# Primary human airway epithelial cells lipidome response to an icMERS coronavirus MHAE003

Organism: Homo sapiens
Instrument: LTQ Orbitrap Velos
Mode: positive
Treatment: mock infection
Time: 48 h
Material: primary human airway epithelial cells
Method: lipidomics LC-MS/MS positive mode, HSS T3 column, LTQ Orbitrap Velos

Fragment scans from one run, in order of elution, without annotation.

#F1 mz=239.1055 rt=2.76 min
Very strong (> 60 %): 133.1021 / 221.2382
Strong (25–60 %): 131.0158 / 155.1326
Medium (5–25 %): 121.0852 / 123.0795 / 135.1463 / 139.0991 / 152.1213 / 175.1415 / 179.2129 / 193.2177 / 220.1557 / 222.2426
Weak (≤ 5 %): 70.0171 / 89.0959 / 99.9210 / 108.1026 / 125.1629 / 127.0829 / 151.1275 / 181.1694 / 183.1254 / 196.2050 / 203.2320 / 206.1945 / 223.1551

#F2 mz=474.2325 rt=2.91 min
Very strong (> 60 %): 216.1313 / 260.0278
Strong (25–60 %): 457.2422
Medium (5–25 %): 123.0784 / 236.0847 / 298.1467 / 342.3034 / 456.2922 / 465.6874
Weak (≤ 5 %): 159.0935 / 220.1807 / 260.8071 / 299.0482 / 429.2001 / 439.3654 / 455.3818

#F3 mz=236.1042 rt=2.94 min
Very strong (> 60 %): 219.1373
Medium (5–25 %): 97.0738 / 217.2400 / 218.2172
Weak (≤ 5 %): 154.1880 / 178.1907 / 193.1478 / 194.1813 / 201.1946 / 208.2239

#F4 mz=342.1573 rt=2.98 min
Very strong (> 60 %): 325.1734
Strong (25–60 %): 324.2764
Medium (5–25 %): 213.0324 / 281.2071
Weak (≤ 5 %): 145.1337 / 172.1935 / 212.2386 / 214.0590 / 239.2805 / 282.1589 / 286.1580 / 289.1985 / 296.3244 / 297.2315 / 307.2775

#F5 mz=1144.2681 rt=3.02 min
Very strong (> 60 %): 1109.4537
Strong (25–60 %): 961.4020 / 1126.3844 / 1127.2637
Medium (5–25 %): 385.4261 / 577.3162 / 642.2847 / 690.3750 / 714.3094 / 769.2922 / 1051.4634 / 1080.3361 / 1095.0215 / 1098.4639
Weak (≤ 5 %): 550.0793 / 602.3065 / 650.5060 / 908.4636 / 1076.6527 / 1128.2089

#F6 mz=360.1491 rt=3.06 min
Very strong (> 60 %): 102.0913
Strong (25–60 %): 145.0491 / 260.1121
Medium (5–25 %): 97.0280 / 99.0439 / 123.1171 / 127.0390 / 133.0854 / 155.0697 / 163.0598 / 220.0814 / 343.0323
Weak (≤ 5 %): 94.8823 / 97.0648 / 107.0866 / 129.0781 / 138.0774 / 186.1124 / 190.0446 / 251.0885 / 283.8410 / 323.3282 / 324.1665 / 342.1727

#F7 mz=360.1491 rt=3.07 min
Very strong (> 60 %): 325.1339
Strong (25–60 %): 343.1860
Medium (5–25 %): 260.1499 / 324.2590 / 342.2281
Weak (≤ 5 %): 102.0705 / 163.1052 / 219.1986 / 283.2434 / 285.1783 / 289.1273 / 297.2652 / 307.2324 / 315.2650 / 316.2997 / 325.9409 / 328.2498 / 341.3839

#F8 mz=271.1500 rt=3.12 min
Very strong (> 60 %): 225.1243
Strong (25–60 %): 253.1789
Medium (5–25 %): 141.1071 / 153.0818 / 167.1768 / 169.0675 / 197.1187 / 211.2122 / 215.0571 / 235.1366 / 254.0815
Weak (≤ 5 %): 123.1199 / 179.1797 / 195.2173 / 207.2225 / 209.2585 / 217.1966 / 226.2157 / 239.0677 / 251.2388 / 252.1855

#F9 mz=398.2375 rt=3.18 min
Very strong (> 60 %): 380.2695 / 381.2122
Strong (25–60 %): 363.1693
Medium (5–25 %): 97.0790 / 160.0007 / 228.1642 / 266.2153 / 295.3010 / 323.2653 / 329.2040 / 334.3639 / 335.3659 / 338.2593 / 340.3044 / 352.3557 / 353.2271 / 354.2615 / 362.2153 / 366.2920
Weak (≤ 5 %): 111.1186 / 126.0556 / 169.0593 / 184.0566 / 196.2405 / 212.2557 / 227.2003 / 241.3000 / 257.2360 / 262.2432 / 321.2523 / 322.3420 / 324.1294 / 345.3517 / 368.2616 / 379.3440 / 390.3451

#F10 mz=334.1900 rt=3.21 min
Very strong (> 60 %): 317.1605
Strong (25–60 %): 101.0504 / 169.0341 / 171.0369 / 299.1500 / 316.2028
Medium (5–25 %): 97.0672 / 99.0601 / 109.1094 / 111.0817 / 113.0215 / 115.0699 / 123.0906 / 130.9579 / 139.0702 / 141.0871 / 149.0240 / 153.0816 / 157.1137 / 167.1454 / 173.1274 / 183.1020 / 187.1235 / 204.1340 / 213.0925 / 260.1226 / 267.2447 / 271.0392 / 274.2135 / 281.1488
Weak (≤ 5 %): 129.0191 / 137.1419 / 276.2171 / 289.2311 / 298.1708 / 306.2402

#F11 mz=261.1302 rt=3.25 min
Very strong (> 60 %): 243.0964
Strong (25–60 %): 140.0520 / 205.1221 / 242.2937 / 244.2165
Medium (5–25 %): 109.0138 / 122.9192 / 127.1720 / 147.1437 / 155.1265 / 156.1145 / 169.9414 / 170.9734 / 179.1948 / 184.1997 / 197.0947 / 198.2217 / 203.1180 / 216.1484 / 225.9599 / 233.2032
Weak (≤ 5 %): 99.0878 / 105.0281 / 117.0192 / 129.1049 / 139.0542 / 151.1907 / 199.1623 / 224.2017 / 225.1565

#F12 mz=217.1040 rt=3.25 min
Very strong (> 60 %): 98.1326
Strong (25–60 %): 83.1001 / 113.1130 / 138.0934 / 155.1805 / 156.1105 / 199.1325 / 200.1992
Medium (5–25 %): 99.0159 / 127.0663 / 135.1294 / 154.1406 / 171.2220 / 172.1190 / 173.1963 / 185.1154
Weak (≤ 5 %): 94.0087 / 125.0086 / 129.0220 / 133.1304 / 153.1511 / 160.1815 / 170.1776 / 173.9057 / 182.1699 / 188.9989

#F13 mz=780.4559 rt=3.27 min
Very strong (> 60 %): 133.0856
Medium (5–25 %): 99.0440 / 111.0436 / 125.0594 / 131.0704 / 155.0699 / 173.0803 / 175.0961 / 177.1118 / 268.9987
Weak (≤ 5 %): 113.0598 / 117.0913 / 129.0546 / 137.0587 / 139.0766 / 151.0967 / 162.1693 / 199.0976 / 243.1222 / 260.8606 / 287.1493 / 296.1882 / 370.1348 / 603.4919 / 669.3130 / 726.5806

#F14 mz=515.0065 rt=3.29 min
Very strong (> 60 %): 186.9948
Strong (25–60 %): 104.9921 / 268.9977

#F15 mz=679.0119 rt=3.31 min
Very strong (> 60 %): 268.9976
Strong (25–60 %): 186.9947
Medium (5–25 %): 104.9919

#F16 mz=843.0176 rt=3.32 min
Very strong (> 60 %): 679.1122
Strong (25–60 %): 761.2821
Medium (5–25 %): 515.1470 / 597.1068 / 677.9701 / 760.4966 / 805.2284 / 825.8040
Weak (≤ 5 %): 783.2213

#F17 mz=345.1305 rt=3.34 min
Very strong (> 60 %): 345.1298
Strong (25–60 %): 271.0938
Medium (5–25 %): 104.9921 / 213.0518
Weak (≤ 5 %): 123.0416 / 137.0572 / 139.0726 / 154.0394 / 155.0674 / 180.8941 / 197.0779 / 199.0363 / 213.1091 / 255.1201 / 262.9818 / 271.1489 / 315.0836

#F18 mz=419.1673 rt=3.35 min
Very strong (> 60 %): 419.1663
Strong (25–60 %): 213.0516 / 271.0935 / 287.0885 / 345.1300
Medium (5–25 %): 199.0360 / 227.0673 / 387.1395
Weak (≤ 5 %): 123.0413 / 128.9529 / 137.0569 / 139.0151 / 153.0310 / 154.0392 / 175.0337 / 181.0823 / 195.0783 / 195.0980 / 197.0569 / 197.0778 / 205.0797 / 211.0721 / 211.0926 / 213.1075 / 227.1244 / 249.1057 / 255.1197 / 271.1505 / 285.1096 / 287.1493 / 313.1045 / 327.1200 / 345.1964 / 389.1207

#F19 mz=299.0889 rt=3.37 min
Very strong (> 60 %): 217.1615 / 225.0889
Medium (5–25 %): 211.1871 / 226.0886 / 239.1920 / 281.2649 / 282.1663
Weak (≤ 5 %): 123.1668 / 127.1551 / 138.0976 / 139.1800 / 153.1030 / 186.2235 / 187.0805 / 193.1193 / 199.1447 / 209.1194 / 252.1958 / 253.2098 / 267.1114 / 282.9309

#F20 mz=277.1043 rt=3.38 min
Very strong (> 60 %): 245.2240 / 259.1941 / 260.2550
Strong (25–60 %): 195.0736 / 217.1547 / 219.1394 / 233.1420 / 235.1677
Medium (5–25 %): 107.0927 / 115.9724 / 125.0642 / 137.0750 / 142.1428 / 150.0781 / 151.9891 / 153.0787 / 159.1213 / 160.0883 / 163.0920 / 169.1375 / 171.1481 / 172.0771 / 191.2025 / 201.2186 / 203.1565 / 213.1665 / 215.2063 / 218.1527 / 221.1590 / 231.1253 / 232.2313 / 241.2155 / 242.1607 / 243.0334 / 249.1888
Weak (≤ 5 %): 144.1447

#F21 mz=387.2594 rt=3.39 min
Very strong (> 60 %): 171.1487
Medium (5–25 %): 123.0412 / 181.0829 / 183.0623 / 195.0983 / 255.1193 / 313.1617
Weak (≤ 5 %): 196.8665 / 197.0776 / 253.1393 / 299.0875

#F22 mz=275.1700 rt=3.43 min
Very strong (> 60 %): 128.9531
Strong (25–60 %): 171.1125
Medium (5–25 %): 130.8859 / 144.8700 / 166.7958 / 169.2032 / 217.0805 / 233.1112 / 236.9057 / 240.1310 / 243.0487 / 257.1473

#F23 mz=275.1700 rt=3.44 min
Very strong (> 60 %): 257.2286 / 258.2345
Strong (25–60 %): 233.2355 / 239.8196
Medium (5–25 %): 81.1079 / 130.9952 / 146.9644 / 155.9772 / 169.0209 / 173.2128 / 186.1252 / 197.1497 / 203.1004 / 215.1222 / 217.1768 / 219.1519 / 229.1784 / 230.0973 / 231.1349 / 243.2689 / 245.8452 / 247.2399 / 266.3339
Weak (≤ 5 %): 123.1521 / 141.1828 / 144.1463 / 144.9724 / 162.1124 / 167.0900 / 170.0210 / 171.1740 / 184.1740 / 218.2548 / 227.2267 / 242.2344 / 258.8890

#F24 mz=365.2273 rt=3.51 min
Very strong (> 60 %): 347.2078
Medium (5–25 %): 195.0656 / 204.0170 / 207.1294 / 210.0714 / 227.1227 / 235.2204 / 283.0528 / 290.1354 / 302.2444 / 303.1495 / 305.1072 / 305.9728 / 322.2075 / 333.2834 / 334.2621 / 348.2072
Weak (≤ 5 %): 100.9971 / 135.0167 / 148.1157 / 157.1549 / 189.1890 / 209.1922 / 236.1914 / 245.0928 / 248.1811 / 249.1810 / 265.2138 / 267.2732 / 269.1325 / 277.2562 / 304.2358 / 307.0742 / 321.0818 / 323.0225 / 331.2270

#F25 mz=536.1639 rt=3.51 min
Very strong (> 60 %): 299.0609
Strong (25–60 %): 149.0445 / 281.0504 / 415.0353
Medium (5–25 %): 167.0550 / 221.0838 / 223.0629 / 239.0940 / 341.0168 / 344.9755 / 359.0276
Weak (≤ 5 %): 225.0418 / 326.9644 / 355.0681 / 503.1042

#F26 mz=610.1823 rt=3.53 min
Very strong (> 60 %): 355.0689
Strong (25–60 %): 221.0836 / 285.0087
Medium (5–25 %): 149.0444 / 167.0551 / 239.0941 / 281.0500 / 299.0608 / 344.9757 / 400.9836 / 415.0352 / 418.9944
Weak (≤ 5 %): 225.0421 / 373.0800 / 489.0547

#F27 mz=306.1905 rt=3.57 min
Very strong (> 60 %): 288.1336
Strong (25–60 %): 289.1551
Medium (5–25 %): 139.1008 / 159.0622 / 165.1371 / 174.0953 / 175.0260 / 177.2208 / 183.0431 / 186.0287 / 196.0156 / 225.2721 / 242.2758 / 243.2031 / 270.0733 / 271.2130
Weak (≤ 5 %): 92.0173 / 114.1282 / 122.1451 / 143.0445 / 156.1319 / 164.0927 / 166.1100 / 187.1694 / 217.1721 / 239.1771 / 244.3072 / 257.2222 / 261.1851 / 263.0901

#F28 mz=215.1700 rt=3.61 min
Very strong (> 60 %): 185.1509
Strong (25–60 %): 140.1006 / 197.2540
Medium (5–25 %): 123.1196 / 155.1512 / 169.2161 / 170.1512 / 185.7904 / 198.2315
Weak (≤ 5 %): 113.1408 / 119.1367 / 137.1062 / 141.1328 / 157.1902 / 159.1726

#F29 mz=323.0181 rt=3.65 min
Very strong (> 60 %): 305.2436
Strong (25–60 %): 206.9868 / 232.9863 / 263.0950 / 304.2823
Medium (5–25 %): 95.0886 / 99.0738 / 142.1792 / 157.0695 / 173.0850 / 174.1625 / 175.0116 / 187.0873 / 192.0709 / 210.0127 / 210.9775 / 217.1393 / 225.0354 / 236.1464 / 239.1552 / 243.1883 / 247.0897 / 259.2558 / 262.2757 / 266.2660 / 275.1769 / 276.1331 / 277.2355 / 279.2210 / 288.2070 / 293.1233 / 294.9805 / 296.2544 / 307.3108 / 314.1844
Weak (≤ 5 %): 249.1778

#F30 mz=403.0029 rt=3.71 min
Very strong (> 60 %): 384.9455
Medium (5–25 %): 202.1446 / 255.2835 / 271.1521 / 329.2658 / 386.0957 / 393.8493
Weak (≤ 5 %): 262.3210 / 272.1394 / 284.2085 / 286.8715 / 304.9084 / 312.9998 / 368.2345 / 394.6800

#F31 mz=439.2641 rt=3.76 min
Very strong (> 60 %): 421.2841
Strong (25–60 %): 381.3094 / 407.2554 / 409.3396 / 428.3806
Medium (5–25 %): 171.2048 / 179.0020 / 211.2234 / 223.1176 / 227.2242 / 239.1804 / 241.1146 / 251.1120 / 252.1051 / 267.2401 / 282.1011 / 285.3304 / 292.9498 / 301.2657 / 305.1477 / 309.1727 / 311.1979 / 324.2006 / 325.1847 / 334.0798 / 335.1939 / 365.2906 / 367.1872 / 375.2410 / 377.3578 / 382.3519 / 395.2358 / 403.3855 / 404.3764 / 414.8795 / 422.3699

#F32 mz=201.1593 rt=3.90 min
Very strong (> 60 %): 74.0726 / 138.0635 / 171.0842
Strong (25–60 %): 156.1324 / 168.1187 / 183.0954
Medium (5–25 %): 58.0636 / 102.0204 / 111.1090 / 112.0936 / 123.0640 / 145.0299 / 153.0663 / 169.0595 / 173.1686 / 184.0999
Weak (≤ 5 %): 56.0803 / 99.0393 / 125.0186 / 128.0572 / 155.1946 / 171.8627 / 182.1650

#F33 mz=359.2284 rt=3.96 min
Very strong (> 60 %): 143.0605
Medium (5–25 %): 211.1511 / 271.1426 / 285.1239 / 341.2877 / 342.2114
Weak (≤ 5 %): 123.0299 / 137.0594 / 138.1436 / 197.0732 / 213.1543 / 227.1219 / 255.0998 / 267.0541 / 299.2428 / 301.2502 / 327.2593

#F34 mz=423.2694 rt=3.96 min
Very strong (> 60 %): 223.1046
Medium (5–25 %): 133.0854 / 140.1428 / 151.0720 / 183.0988
Weak (≤ 5 %): 112.9846 / 195.1002 / 207.2180 / 329.1288

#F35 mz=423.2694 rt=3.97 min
Very strong (> 60 %): 223.1024 / 414.7683
Strong (25–60 %): 391.1673 / 405.2715
Medium (5–25 %): 363.2856 / 393.3138 / 406.1946
Weak (≤ 5 %): 173.1203 / 188.2362 / 239.1958 / 258.0726 / 269.3095 / 321.2093 / 323.0807 / 359.0988 / 365.3174 / 366.2377 / 377.3610 / 379.4460 / 387.3670 / 388.2550 / 404.3757

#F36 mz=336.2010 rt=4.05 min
Very strong (> 60 %): 301.1342 / 319.1788
Strong (25–60 %): 115.0752 / 123.0277 / 318.2572
Medium (5–25 %): 97.0850 / 101.0723 / 141.1115 / 155.0898 / 169.0848 / 173.1204 / 201.1033 / 203.1825 / 243.1072 / 251.2202 / 261.1297 / 291.2530
Weak (≤ 5 %): 109.1372 / 125.1416 / 139.1237 / 143.1266 / 164.9967 / 209.1974 / 238.0845 / 260.1661 / 279.2221 / 283.2210 / 285.2296

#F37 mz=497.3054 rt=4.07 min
Very strong (> 60 %): 465.3198
Strong (25–60 %): 271.1834
Medium (5–25 %): 165.0650 / 195.0886 / 239.1397 / 281.1770 / 315.1819 / 421.2288 / 433.2123 / 479.4488
Weak (≤ 5 %): 227.1695 / 241.2010 / 253.1321 / 269.2221 / 285.0567 / 437.3125 / 439.3037 / 478.6950 / 488.3978

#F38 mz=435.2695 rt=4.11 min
Very strong (> 60 %): 187.1428 / 417.3512
Strong (25–60 %): 361.2253 / 403.2923 / 418.2754
Medium (5–25 %): 123.0754 / 195.0007 / 213.1244 / 227.0814 / 229.0831 / 251.2017 / 255.1744 / 269.1692 / 271.1508 / 285.1407 / 287.1476 / 289.1030 / 295.1841 / 303.2057 / 321.1440 / 322.9210 / 325.1464 / 329.2328 / 343.2998 / 345.1977 / 359.2374 / 369.1589 / 375.2825 / 377.2489 / 378.2879 / 387.2380 / 391.0716 / 392.3038 / 399.3512 / 401.2275 / 423.8483

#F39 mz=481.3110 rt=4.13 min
Very strong (> 60 %): 369.1506 / 405.1595 / 423.3301 / 463.3348 / 472.8029
Strong (25–60 %): 157.0084 / 239.0660 / 265.1003 / 387.1767 / 449.3145 / 464.3390
Medium (5–25 %): 123.1216 / 134.9303 / 141.0918 / 181.0344 / 215.0494 / 227.1147 / 251.1618 / 271.2502 / 281.2547 / 295.1364 / 329.2984 / 335.3211 / 349.2671 / 353.2490 / 361.1817 / 371.2259 / 374.9859 / 393.3038 / 407.2818 / 421.3233 / 425.3545 / 435.3090 / 438.4359 / 462.4146 / 473.7411

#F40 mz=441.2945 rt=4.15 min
Very strong (> 60 %): 140.1428 / 187.1436 / 309.1319 / 309.1653 / 353.1926
Strong (25–60 %): 103.0585 / 138.1274 / 156.1376 / 183.0616 / 195.0977 / 209.0781 / 251.1252 / 272.1600 / 293.1330 / 294.0550 / 367.1794 / 381.2218 / 400.8156 / 401.1184
